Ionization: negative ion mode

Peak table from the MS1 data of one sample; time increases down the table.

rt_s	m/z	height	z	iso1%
2565	677.152	1.6e6	1	37
2565	515.120	1.9e5	1	24
2565	699.135	9.3e4	1	38
2565	338.577	7.1e4	2	39
2565	225.720	3.6e4	3	33
2570	595.147	6.0e4	1	32
2594	625.155	3.1e4	1	33
2608	287.056	2.3e5	1	15
2660	875.329	4.8e4	-	-
2688	659.396	4.4e4	-	-
2693	348.103	3.6e4	-	-
2698	1009.454	3.2e4	1	51
2703	595.147	9.0e4	1	31
2789	661.157	4.3e4	1	36
2802	625.194	3.2e4	1	32
2852	498.050	1.6e5	1	24
2940	339.049	1.2e5	1	15
2940	491.031	4.9e4	-	-
2940	493.028	3.1e4	1	26
2941	385.054	1.0e5	-	-
2941	620.172	6.8e4	1	32
2945	657.123	1.0e5	1	30
2945	892.241	7.5e4	1	53
2945	611.118	6.8e4	1	36
2945	136.032	4.3e4	-	-
2946	763.100	2.2e5	1	44
2946	579.107	1.6e5	1	31
2946	963.228	7.9e4	-	-
2946	766.101	5.4e4	1	37
2946	625.054	4.0e4	-	-
2946	1035.169	3.7e4	1	59
2946	869.118	3.1e4	-	-
2948	565.112	2.8e5	1	32
2948	1109.252	3.8e4	-	-
2948	963.729	3.8e4	-	-
2950	837.181	1.7e5	-	-
2950	1234.295	3.6e4	2	188
2951	1098.762	1.1e5	1	35
2951	815.246	3.0e4	-	-
2953	543.888	4.9e4	-	-
